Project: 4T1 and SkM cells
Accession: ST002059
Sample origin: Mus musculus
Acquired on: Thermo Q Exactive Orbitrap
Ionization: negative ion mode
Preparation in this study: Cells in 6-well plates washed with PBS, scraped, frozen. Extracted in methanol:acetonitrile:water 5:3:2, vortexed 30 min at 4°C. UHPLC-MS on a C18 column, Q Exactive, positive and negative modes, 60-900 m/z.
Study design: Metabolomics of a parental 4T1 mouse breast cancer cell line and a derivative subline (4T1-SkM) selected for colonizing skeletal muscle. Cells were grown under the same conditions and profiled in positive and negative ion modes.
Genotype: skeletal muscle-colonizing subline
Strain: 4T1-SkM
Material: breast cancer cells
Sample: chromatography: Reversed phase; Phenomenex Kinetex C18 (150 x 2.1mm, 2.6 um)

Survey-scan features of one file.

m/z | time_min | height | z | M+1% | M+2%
258.850 | 0.82 | 1.0e4 | - | - | -
350.786 | 0.82 | 9.6e3 | - | - | -
188.883 | 0.82 | 9.5e3 | - | - | -
241.856 | 0.82 | 9.1e3 | - | - | -
354.828 | 0.82 | 8.8e3 | - | - | -
248.821 | 0.82 | 8.5e3 | - | - | -
392.829 | 0.82 | 6.7e3 | - | - | -
214.883 | 0.83 | 6.7e4 | - | - | -
152.883 | 0.83 | 6.7e4 | - | - | -
270.846 | 0.83 | 5.4e4 | - | - | -
166.834 | 0.83 | 3.7e4 | - | - | -
332.846 | 0.83 | 2.8e4 | - | - | -
224.912 | 0.83 | 2.8e4 | - | - | -
265.901 | 0.83 | 2.5e4 | - | - | -
208.845 | 0.83 | 2.1e4 | - | - | -
130.877 | 0.83 | 2.1e4 | - | - | -
292.828 | 0.83 | 2.1e4 | - | - | -
276.884 | 0.83 | 2.0e4 | - | - | -
257.851 | 0.83 | 2.0e4 | - | - | -
187.884 | 0.83 | 1.9e4 | - | - | -
174.886 | 0.83 | 1.9e4 | - | - | -
334.842 | 0.83 | 1.6e4 | - | - | -
186.886 | 0.83 | 1.6e4 | - | - | -
325.839 | 0.83 | 1.5e4 | - | - | -
282.871 | 0.83 | 1.4e4 | - | - | -
342.874 | 0.83 | 1.3e4 | - | - | -
438.831 | 0.83 | 1.3e4 | - | - | -
191.860 | 0.83 | 1.3e4 | - | - | -
135.894 | 0.83 | 1.3e4 | - | - | -
322.931 | 0.83 | 1.2e4 | - | - | -
242.918 | 0.83 | 1.2e4 | - | - | -
332.798 | 0.83 | 1.1e4 | - | - | -
390.804 | 0.83 | 1.1e4 | - | - | -
336.888 | 0.83 | 1.1e4 | - | - | -
312.903 | 0.83 | 1.0e4 | - | - | -
314.906 | 0.83 | 8.6e3 | - | - | -
134.942 | 0.84 | 3.6e4 | - | - | -
338.989 | 0.84 | 2.5e4 | - | - | -
198.917 | 0.84 | 2.1e4 | - | - | -
196.915 | 0.84 | 1.8e4 | - | - | -
333.889 | 0.84 | 1.5e4 | - | - | -
338.833 | 0.84 | 1.0e4 | - | - | -
119.946 | 0.84 | 1.0e4 | - | - | -
314.812 | 0.84 | 8.2e3 | - | - | -
296.869 | 0.84 | 6.8e3 | - | - | -
190.861 | 0.85 | 2.0e4 | - | - | -
334.886 | 0.85 | 9.6e3 | - | - | -
442.018 | 0.85 | 7.0e3 | - | - | -
191.019 | 0.87 | 9.5e3 | - | - | -
268.942 | 0.87 | 9.2e3 | - | - | -
246.960 | 0.88 | 1.9e4 | - | - | -
267.099 | 0.89 | 3.3e4 | - | - | -
149.046 | 0.89 | 2.4e4 | - | - | -
137.034 | 0.90 | 5.5e4 | - | - | -
164.038 | 0.90 | 3.1e4 | - | - | -
222.955 | 0.91 | 7.1e4 | - | - | -
208.939 | 0.91 | 6.8e4 | - | - | -
162.933 | 0.91 | 4.8e4 | - | - | -
176.949 | 0.91 | 4.5e4 | - | - | -
153.923 | 0.91 | 4.5e4 | - | - | -
150.909 | 0.91 | 3.4e4 | - | - | -
302.963 | 0.91 | 1.6e4 | - | - | -
162.954 | 0.91 | 1.5e4 | - | - | -
119.961 | 0.91 | 1.5e4 | - | - | -
332.890 | 0.91 | 1.5e4 | - | - | -
218.959 | 0.91 | 1.4e4 | - | - | -
290.943 | 0.91 | 1.4e4 | - | - | -
199.910 | 0.91 | 1.3e4 | - | - | -
276.992 | 0.91 | 1.3e4 | - | - | -
152.904 | 0.91 | 1.3e4 | - | - | -
130.964 | 0.91 | 1.2e4 | - | - | -
178.965 | 0.91 | 1.1e4 | - | - | -
146.960 | 0.91 | 1.1e4 | - | - | -
187.009 | 0.91 | 1.0e4 | - | - | -
119.024 | 0.91 | 9.8e3 | - | - | -
198.911 | 0.91 | 9.6e3 | - | - | -
126.889 | 0.91 | 9.4e3 | - | - | -
266.899 | 0.91 | 8.5e3 | - | - | -
327.878 | 0.91 | 7.8e3 | - | - | -
91.920 | 0.91 | 7.8e3 | - | - | -
275.930 | 0.91 | 7.4e4 | - | - | -
266.062 | 0.91 | 6.0e4 | - | - | -
202.987 | 0.91 | 5.5e4 | - | - | -
212.090 | 0.91 | 4.5e4 | - | - | -
190.042 | 0.91 | 4.0e4 | - | - | -
279.016 | 0.91 | 3.9e4 | - | - | -
288.948 | 0.91 | 3.8e4 | - | - | -
250.046 | 0.91 | 3.5e4 | - | - | -
278.018 | 0.91 | 2.9e4 | - | - | -
217.003 | 0.91 | 2.4e4 | - | - | -
334.050 | 0.91 | 2.4e4 | - | - | -
209.004 | 0.91 | 2.1e4 | - | - | -
256.033 | 0.91 | 2.1e4 | - | - | -
211.929 | 0.91 | 2.0e4 | - | - | -
268.987 | 0.91 | 2.0e4 | - | - | -
303.961 | 0.91 | 1.8e4 | - | - | -
210.931 | 0.91 | 1.8e4 | - | - | -
356.935 | 0.91 | 1.7e4 | - | - | -
204.943 | 0.91 | 1.6e4 | - | - | -
293.032 | 0.91 | 1.6e4 | - | - | -
